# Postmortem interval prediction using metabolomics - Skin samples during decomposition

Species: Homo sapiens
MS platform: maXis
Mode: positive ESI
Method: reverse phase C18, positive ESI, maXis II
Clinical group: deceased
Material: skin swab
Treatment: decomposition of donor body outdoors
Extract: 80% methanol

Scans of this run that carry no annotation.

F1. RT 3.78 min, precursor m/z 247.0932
strong (>30%): 247.0965
medium (5-30%): 113.0191 127.1106 145.1027 161.1337 165.0961 210.1331 211.1284 222.9603 235.0425

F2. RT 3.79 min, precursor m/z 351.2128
strong (>30%): 351.2104
medium (5-30%): 349.1986
weak (<5%): 107.0750 149.0618 158.0977 193.1310 199.0574 211.1240 333.3053 349.1089

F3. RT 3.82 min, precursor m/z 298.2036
strong (>30%): 279.1673 298.2069
medium (5-30%): 126.0934 155.0457 167.0716 221.0989 222.1492 253.1004 253.1602 296.1591

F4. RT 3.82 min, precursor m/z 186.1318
strong (>30%): 97.1044 105.0744 163.1133 181.1269
medium (5-30%): 125.0953 167.1035 171.1027 175.0884 181.0117 181.0735

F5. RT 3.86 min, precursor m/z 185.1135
strong (>30%): 185.1117
medium (5-30%): 138.1041 145.0790 150.1320 163.0757 163.1131 164.1214 167.1077 169.1230 181.1202

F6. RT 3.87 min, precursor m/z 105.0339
strong (>30%): 105.0339
medium (5-30%): 105.0768
weak (<5%): 105.3716

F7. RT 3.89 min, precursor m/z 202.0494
strong (>30%): 202.0472
medium (5-30%): 95.0892 137.0967 147.0419 147.0837 179.0020 183.1004

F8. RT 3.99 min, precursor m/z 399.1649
strong (>30%): 149.0578 293.1003
medium (5-30%): 89.0610 105.0355 211.1014 233.0725 233.1050 293.0664 337.1260 345.2325

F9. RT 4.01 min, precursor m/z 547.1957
strong (>30%): 309.1714 337.1047
medium (5-30%): 233.0760 261.1115 262.1099 307.1125 307.1763 309.2041 310.1986 338.1000

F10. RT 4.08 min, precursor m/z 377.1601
strong (>30%): 258.1005 295.0805
medium (5-30%): 160.9916 179.0046 197.0078 215.0164 259.1036 277.0767 313.0758 313.0988

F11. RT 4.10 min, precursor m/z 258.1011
strong (>30%): 105.0325 160.9918 163.0752 164.0778 197.0128 215.0192 258.0980
medium (5-30%): 117.0892 164.0533 179.0014

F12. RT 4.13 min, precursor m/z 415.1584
strong (>30%): 160.9873 197.0168 296.0973
medium (5-30%): 161.0843 178.1102 285.0663 298.1194 298.1532 332.1900 334.1881

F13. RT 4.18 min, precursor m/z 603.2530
strong (>30%): 365.1344
medium (5-30%): 259.0945 261.1075 366.1364
weak (<5%): 365.1840

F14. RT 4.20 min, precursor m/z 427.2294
strong (>30%): 163.1066 165.1310 239.1594 244.0380 245.1015 252.1838 253.1462 295.0508 425.2133 425.2408

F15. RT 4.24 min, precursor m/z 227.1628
strong (>30%): 99.0355 105.0349 149.0555 165.0506 167.1455 185.1480 209.1516 211.0425 211.0908 215.0233

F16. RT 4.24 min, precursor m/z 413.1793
strong (>30%): 149.0599 203.0902 307.1168
medium (5-30%): 105.0323 115.0410 150.0643 175.1093 193.0765 235.1315 247.1162

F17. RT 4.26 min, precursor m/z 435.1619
strong (>30%): 435.1617
medium (5-30%): 245.1395 377.1593
weak (<5%): 175.1138 189.1167 227.1210 235.1287 236.1332 317.1335 433.2535

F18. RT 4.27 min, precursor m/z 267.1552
strong (>30%): 267.1542
medium (5-30%): 98.9583 124.0866 138.0599 142.0857 186.1474 189.1254 249.1407 251.1513 251.1938

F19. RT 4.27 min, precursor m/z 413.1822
strong (>30%): 97.1013 175.1072 189.1121 193.0815 203.0964 227.1245 235.1302 307.1190 355.1732 411.2154

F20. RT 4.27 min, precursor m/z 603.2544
strong (>30%): 365.1336
medium (5-30%): 259.0895 260.0970 261.1082 366.1360

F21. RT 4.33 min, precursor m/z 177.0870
strong (>30%): 177.0889
medium (5-30%): 159.1162

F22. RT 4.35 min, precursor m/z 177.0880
strong (>30%): 177.0872
medium (5-30%): 146.0974

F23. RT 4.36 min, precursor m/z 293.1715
strong (>30%): 235.1283 293.1694
medium (5-30%): 99.0484 121.1091 123.0398 196.0687 217.1284 223.1351 258.2024 277.2155

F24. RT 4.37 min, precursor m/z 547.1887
strong (>30%): 337.1049
medium (5-30%): 233.0778 261.1077 337.0414 338.1021

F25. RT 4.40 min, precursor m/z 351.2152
strong (>30%): 349.1937
medium (5-30%): 95.0452 183.1092 205.1257 233.0836 235.0922 279.0865 316.1822 331.2068 334.2994

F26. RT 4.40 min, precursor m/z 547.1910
strong (>30%): 337.1053
medium (5-30%): 233.0776 261.1040 337.0271 338.1053

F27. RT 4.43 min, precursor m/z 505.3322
strong (>30%): 233.0735 505.3369
medium (5-30%): 227.1286 234.0768 261.1144 267.1588 385.1931 471.3156 503.2598 503.2876

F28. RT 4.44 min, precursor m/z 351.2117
strong (>30%): 351.2103
medium (5-30%): 101.0673 167.1269 219.0491 247.1590 335.2121 349.1874
weak (<5%): 208.0534 280.1509 291.1510

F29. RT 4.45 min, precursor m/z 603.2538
strong (>30%): 365.1352
medium (5-30%): 261.1090 262.1090 337.0988 366.1396 367.1076
weak (<5%): 303.1636 366.0749 367.1483

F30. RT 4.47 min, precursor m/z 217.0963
strong (>30%): 217.0942
medium (5-30%): 99.0402 105.0335 160.0839 160.9864 177.0829 195.0856 197.9915 215.0237
weak (<5%): 141.0742
